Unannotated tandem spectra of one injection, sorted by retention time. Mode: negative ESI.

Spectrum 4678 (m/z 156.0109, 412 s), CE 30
156.011 100
92.049 45
79.979 3
78.972 1

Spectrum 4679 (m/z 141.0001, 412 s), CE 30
116.955 94
104.077 100
87.082 90
76.874 89

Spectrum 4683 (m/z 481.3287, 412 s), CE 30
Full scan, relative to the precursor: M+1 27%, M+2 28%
391.233 100
389.952 24
318.449 22
201.134 40
115.402 22
89.274 23
81.681 21
74.296 24

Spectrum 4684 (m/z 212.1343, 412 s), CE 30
212.135 8
156.011 23
148.112 100
146.096 47
141.000 33
136.042 23
134.026 7
92.049 33

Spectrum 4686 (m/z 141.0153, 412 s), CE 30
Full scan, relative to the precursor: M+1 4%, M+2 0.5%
75.117 75
71.167 100

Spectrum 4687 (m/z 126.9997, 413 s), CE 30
112.051 100

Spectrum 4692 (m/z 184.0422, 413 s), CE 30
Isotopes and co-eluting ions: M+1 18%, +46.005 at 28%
184.042 100
182.027 2
166.031 11
94.979 3
76.968 3

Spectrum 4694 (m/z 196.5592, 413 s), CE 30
182.004 74
181.001 90
178.925 58
176.928 100
167.128 54
154.945 71
141.006 61

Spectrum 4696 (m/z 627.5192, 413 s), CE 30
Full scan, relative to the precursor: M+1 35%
619.057 73
504.416 67
363.752 67
200.780 100
92.900 71

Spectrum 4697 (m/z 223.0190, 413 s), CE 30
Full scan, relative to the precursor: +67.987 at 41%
190.010 3
158.832 4
141.015 100
135.839 3
133.145 3
119.112 3
116.972 4

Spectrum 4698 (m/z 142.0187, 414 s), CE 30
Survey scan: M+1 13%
133.161 100

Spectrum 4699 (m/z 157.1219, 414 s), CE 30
157.122 100
113.925 68
98.937 19
96.975 3
94.913 2
93.052 4
75.007 5

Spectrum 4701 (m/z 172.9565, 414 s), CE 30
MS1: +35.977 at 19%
172.957 20
154.946 100
154.916 1
76.969 2

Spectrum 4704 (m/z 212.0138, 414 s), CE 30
212.011 6
156.011 21
148.112 100
146.096 52
141.000 34
136.042 23
134.027 6
92.049 32

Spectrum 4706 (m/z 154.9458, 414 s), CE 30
154.946 100
152.881 1
138.949 1
72.991 4

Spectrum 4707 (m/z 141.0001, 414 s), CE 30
106.411 100
95.552 85
83.234 92

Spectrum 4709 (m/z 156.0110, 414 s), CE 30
156.011 100
120.134 1
92.049 48
79.980 2
78.972 2

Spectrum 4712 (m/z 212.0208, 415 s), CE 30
156.011 23
148.112 100
146.096 51
141.000 33
136.042 25
134.026 6
92.049 33

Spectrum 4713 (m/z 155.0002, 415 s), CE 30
118.100 24
82.186 23
74.824 23
72.991 100

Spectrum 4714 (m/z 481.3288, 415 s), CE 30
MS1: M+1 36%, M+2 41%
391.234 100
227.630 58
207.657 61
206.719 57
170.009 68
167.649 53
78.272 62
75.559 52

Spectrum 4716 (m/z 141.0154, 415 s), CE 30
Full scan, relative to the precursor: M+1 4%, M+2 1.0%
74.907 100

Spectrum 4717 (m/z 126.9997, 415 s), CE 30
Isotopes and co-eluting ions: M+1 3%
121.280 91
117.968 92
100.183 88
99.027 100
72.448 95

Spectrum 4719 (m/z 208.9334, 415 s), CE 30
202.981 13
154.947 11
141.016 12
130.899 10
127.000 100

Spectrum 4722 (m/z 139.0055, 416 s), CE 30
139.006 23
124.729 5
96.958 100

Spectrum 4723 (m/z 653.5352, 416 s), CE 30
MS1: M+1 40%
372.370 40
372.312 48
304.228 44
304.196 100
139.112 36
93.998 42

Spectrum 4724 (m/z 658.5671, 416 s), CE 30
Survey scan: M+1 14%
376.192 100
253.036 87
136.831 80
120.856 86
94.925 88

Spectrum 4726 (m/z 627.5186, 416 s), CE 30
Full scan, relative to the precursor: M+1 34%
235.616 81
201.412 100
189.946 64
166.252 67
115.567 65
113.958 81
112.201 63
92.458 72

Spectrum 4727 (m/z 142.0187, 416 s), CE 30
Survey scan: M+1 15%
96.285 100

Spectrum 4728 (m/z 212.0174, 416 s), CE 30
156.011 22
148.112 100
146.096 51
141.000 30
136.042 22
134.027 5
92.049 32

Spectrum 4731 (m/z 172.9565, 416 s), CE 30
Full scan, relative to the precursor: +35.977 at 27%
172.956 21
154.977 1
154.946 100
76.968 2

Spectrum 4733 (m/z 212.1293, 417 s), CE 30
156.011 23
148.112 100
146.096 45
141.000 35
136.042 23
134.027 5
92.049 32

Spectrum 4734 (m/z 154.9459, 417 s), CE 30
154.946 100
82.085 1
73.028 1
72.992 4

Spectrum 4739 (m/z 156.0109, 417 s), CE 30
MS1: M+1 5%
156.011 100
103.019 1
97.074 1
92.049 49
79.980 2
78.972 3

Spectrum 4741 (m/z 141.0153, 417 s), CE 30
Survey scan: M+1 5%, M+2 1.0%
96.590 100
86.520 86

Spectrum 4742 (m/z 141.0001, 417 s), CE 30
90.632 100
82.615 98

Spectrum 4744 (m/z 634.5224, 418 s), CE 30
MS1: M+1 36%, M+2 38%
309.134 100
202.973 98
152.415 88

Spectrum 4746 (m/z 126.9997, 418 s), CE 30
93.345 97
73.516 100

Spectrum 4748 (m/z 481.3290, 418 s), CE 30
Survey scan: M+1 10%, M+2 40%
391.231 100
313.606 51
137.686 50
112.713 41
74.647 43

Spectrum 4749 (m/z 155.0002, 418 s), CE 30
127.443 50
122.720 44
112.335 41
72.991 100

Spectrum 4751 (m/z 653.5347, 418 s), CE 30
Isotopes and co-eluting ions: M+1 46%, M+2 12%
536.795 76
430.377 69
304.221 100
291.758 72
207.150 64
138.863 78
75.071 55

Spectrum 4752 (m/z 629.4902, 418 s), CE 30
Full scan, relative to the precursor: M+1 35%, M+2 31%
419.060 47
354.583 50
304.212 100
142.647 47
99.675 39
72.218 57

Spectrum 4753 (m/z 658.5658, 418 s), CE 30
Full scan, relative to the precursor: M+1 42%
616.222 47
515.805 47
480.292 68
347.342 48
304.209 100
152.860 40
144.085 41
102.980 38
82.877 38

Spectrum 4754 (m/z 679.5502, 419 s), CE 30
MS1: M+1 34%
677.502 81
474.156 100
429.867 81
323.770 82
241.962 80
146.011 75
122.842 75
117.018 80
78.098 75

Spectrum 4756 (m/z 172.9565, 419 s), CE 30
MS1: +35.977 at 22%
172.956 22
154.976 1
154.946 100
76.968 2

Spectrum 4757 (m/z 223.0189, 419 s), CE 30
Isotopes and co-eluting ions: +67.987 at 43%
163.846 3
141.052 3
141.015 100
111.976 2

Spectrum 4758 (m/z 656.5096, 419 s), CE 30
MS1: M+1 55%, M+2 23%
523.454 30
321.032 26
304.212 34
198.034 100
89.116 28
71.033 25

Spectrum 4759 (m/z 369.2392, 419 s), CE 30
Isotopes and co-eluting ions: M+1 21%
202.990 100
183.069 81
133.178 93
118.086 78

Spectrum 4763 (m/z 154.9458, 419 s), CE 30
154.946 100
106.854 1
72.991 5

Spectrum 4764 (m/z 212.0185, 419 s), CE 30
156.011 22
148.112 100
146.096 47
141.000 33
136.042 28
134.027 5
92.049 31

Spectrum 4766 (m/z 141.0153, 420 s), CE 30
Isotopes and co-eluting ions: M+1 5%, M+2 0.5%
139.493 87
116.005 100
98.954 90

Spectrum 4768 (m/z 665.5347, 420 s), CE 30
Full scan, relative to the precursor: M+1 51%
252.889 28
199.351 100
104.685 30
84.714 28

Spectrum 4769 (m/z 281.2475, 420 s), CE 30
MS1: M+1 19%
281.248 100
116.971 1

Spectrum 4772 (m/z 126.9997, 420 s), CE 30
73.256 100

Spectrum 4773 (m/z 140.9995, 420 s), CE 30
135.139 76
133.028 79
126.988 91
119.844 81
112.046 84
105.005 97
85.108 85
84.865 79
83.041 100
71.097 73

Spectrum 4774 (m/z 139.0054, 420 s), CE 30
139.005 33
133.436 2
125.824 2
96.959 100
84.184 2

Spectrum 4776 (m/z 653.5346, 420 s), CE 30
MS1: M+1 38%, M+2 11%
313.074 100
178.001 85
126.908 99
110.893 98

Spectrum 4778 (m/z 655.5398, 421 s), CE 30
595.369 88
505.321 100
463.272 97
410.837 60
203.807 55

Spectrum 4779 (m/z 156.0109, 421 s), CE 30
156.011 100
92.049 48
79.980 2
78.972 4

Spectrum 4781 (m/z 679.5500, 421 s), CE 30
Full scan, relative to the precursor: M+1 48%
498.999 88
331.671 98
302.361 86
202.789 100
161.159 98
147.870 100

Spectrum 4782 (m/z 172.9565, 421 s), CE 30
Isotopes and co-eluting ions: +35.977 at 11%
172.956 20
154.975 1
154.946 100
154.908 1
127.111 1
76.969 2

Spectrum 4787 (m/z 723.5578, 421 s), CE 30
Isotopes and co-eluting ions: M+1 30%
706.816 2
399.293 3
351.957 2
304.219 4
282.252 3
281.248 100
157.160 3
145.914 2
117.035 3

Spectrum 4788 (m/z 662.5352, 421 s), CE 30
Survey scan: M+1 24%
440.123 75
200.774 100

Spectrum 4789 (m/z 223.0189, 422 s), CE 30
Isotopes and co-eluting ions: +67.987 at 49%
202.981 3
153.909 2
147.975 2
141.052 2
141.015 100
118.952 2
116.971 3
99.005 5
78.884 2

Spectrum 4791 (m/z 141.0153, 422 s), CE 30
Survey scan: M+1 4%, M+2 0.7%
127.753 100
84.777 98

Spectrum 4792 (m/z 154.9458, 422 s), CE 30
154.946 100
122.076 1
81.009 1
72.991 3

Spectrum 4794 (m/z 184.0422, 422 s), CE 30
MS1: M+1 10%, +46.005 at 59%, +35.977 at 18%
184.042 100
166.031 10
94.979 3
78.984 1
76.968 6

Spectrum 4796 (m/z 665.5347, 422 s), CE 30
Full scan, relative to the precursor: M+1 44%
439.777 53
240.837 47
233.351 47
199.349 100
110.074 48
85.145 42

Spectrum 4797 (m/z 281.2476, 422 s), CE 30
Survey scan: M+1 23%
281.248 100
70.310 1

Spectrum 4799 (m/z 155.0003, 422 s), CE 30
107.005 58
72.991 100

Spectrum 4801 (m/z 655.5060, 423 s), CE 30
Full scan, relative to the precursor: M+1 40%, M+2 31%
488.360 71
463.272 100
304.226 76
70.944 63

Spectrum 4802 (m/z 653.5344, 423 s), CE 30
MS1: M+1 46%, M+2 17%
635.528 18
593.570 100
245.971 16
214.788 19
202.164 25
133.121 15
83.096 15

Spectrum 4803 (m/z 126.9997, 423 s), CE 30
123.510 100

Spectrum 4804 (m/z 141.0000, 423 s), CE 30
124.970 83
112.152 100
102.858 78
98.012 73
88.990 85
85.071 80
75.040 84

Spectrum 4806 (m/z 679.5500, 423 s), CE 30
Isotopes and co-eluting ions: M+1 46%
312.661 100
223.221 95
192.722 93
190.430 76
138.728 91
97.162 86
93.173 99
90.794 88
78.314 94

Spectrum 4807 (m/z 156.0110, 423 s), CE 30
156.011 100
113.924 1
92.049 46
79.979 1
78.972 2

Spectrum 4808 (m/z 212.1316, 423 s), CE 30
156.011 22
148.112 100
146.096 49
141.000 33
136.042 23
134.026 6
92.049 34

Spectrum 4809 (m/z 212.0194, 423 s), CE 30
156.011 24
148.112 100
146.096 45
141.000 34
136.042 20
134.027 6
92.049 30

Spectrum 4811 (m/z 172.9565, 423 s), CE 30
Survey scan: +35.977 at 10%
172.956 19
154.977 1
154.946 100
76.968 2

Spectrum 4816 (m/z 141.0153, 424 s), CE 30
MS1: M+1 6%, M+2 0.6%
108.626 92
107.279 83
103.596 92
76.661 87
73.555 95
72.279 100

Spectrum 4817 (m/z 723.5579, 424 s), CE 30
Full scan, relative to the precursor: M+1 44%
473.510 3
304.228 4
281.248 100
273.878 3
117.036 3

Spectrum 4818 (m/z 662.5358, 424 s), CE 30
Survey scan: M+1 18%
304.192 86
200.787 100
182.787 79
147.071 76
103.093 70
79.069 62

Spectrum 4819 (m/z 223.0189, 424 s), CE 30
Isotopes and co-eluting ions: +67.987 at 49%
170.835 2
141.015 100
118.909 3
99.005 3

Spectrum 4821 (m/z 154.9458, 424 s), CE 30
154.946 100
96.876 1
72.991 2

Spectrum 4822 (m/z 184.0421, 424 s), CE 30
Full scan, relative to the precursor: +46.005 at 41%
184.042 100
182.027 2
166.032 11
161.121 1
128.955 1
94.979 2
94.881 1
76.968 5

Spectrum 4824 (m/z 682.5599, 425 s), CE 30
330.306 100
202.972 99
131.143 87
97.930 89

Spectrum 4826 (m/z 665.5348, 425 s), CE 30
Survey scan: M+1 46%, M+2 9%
234.936 47
199.352 100
142.450 40
89.573 47
78.429 46

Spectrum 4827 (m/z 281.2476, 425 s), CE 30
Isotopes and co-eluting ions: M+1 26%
281.248 100
281.175 1
281.107 1

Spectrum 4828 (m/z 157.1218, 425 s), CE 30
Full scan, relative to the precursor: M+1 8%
157.122 100
113.925 65
113.096 5
111.080 2
98.938 14
96.974 3
93.052 9
92.049 2
75.007 4

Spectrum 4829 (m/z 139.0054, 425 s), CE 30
139.006 27
127.845 3
109.674 2
101.436 3
96.958 100

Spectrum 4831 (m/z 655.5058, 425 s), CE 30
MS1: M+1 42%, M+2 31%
202.162 100
165.890 59
130.292 50
113.500 49
100.640 55
91.568 55
91.139 53

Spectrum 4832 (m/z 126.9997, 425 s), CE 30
126.904 100
125.800 15

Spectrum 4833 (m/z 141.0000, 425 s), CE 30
95.541 100
89.117 94

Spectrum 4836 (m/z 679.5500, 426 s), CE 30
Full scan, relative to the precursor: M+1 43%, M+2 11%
391.345 95
177.655 100
107.569 76
78.448 84

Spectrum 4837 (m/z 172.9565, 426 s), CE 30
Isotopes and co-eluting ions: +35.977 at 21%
172.956 21
154.976 1
154.946 100
76.968 2

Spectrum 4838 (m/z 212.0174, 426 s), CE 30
212.015 7
197.018 7
156.011 19
148.112 100
146.096 48
141.000 36
136.042 26
134.026 8
92.049 33

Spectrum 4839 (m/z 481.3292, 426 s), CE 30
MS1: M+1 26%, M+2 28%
401.313 60
391.231 100
130.401 52
81.201 54

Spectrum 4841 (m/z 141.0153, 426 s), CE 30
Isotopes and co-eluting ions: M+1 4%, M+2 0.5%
131.637 97
116.499 94
84.115 85
80.152 79
76.869 100
73.080 79

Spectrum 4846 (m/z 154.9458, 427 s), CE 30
154.946 100
146.357 1
72.991 6

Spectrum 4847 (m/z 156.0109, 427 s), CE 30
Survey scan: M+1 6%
156.011 100
92.049 46
79.979 4
78.972 2

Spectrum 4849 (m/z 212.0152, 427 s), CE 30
212.012 7
156.011 23
148.112 100
146.096 48
141.000 32
136.042 25
134.027 5
92.049 31

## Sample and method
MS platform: Thermo Q Exactive Plus Orbitrap
Study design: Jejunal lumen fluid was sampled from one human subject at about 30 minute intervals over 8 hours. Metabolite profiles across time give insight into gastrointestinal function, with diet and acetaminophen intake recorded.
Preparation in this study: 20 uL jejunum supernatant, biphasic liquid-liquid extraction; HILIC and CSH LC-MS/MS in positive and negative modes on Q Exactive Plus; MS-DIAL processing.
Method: CSH, negative mode
Run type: pooled QC
This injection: material: Jejunum
Dataset: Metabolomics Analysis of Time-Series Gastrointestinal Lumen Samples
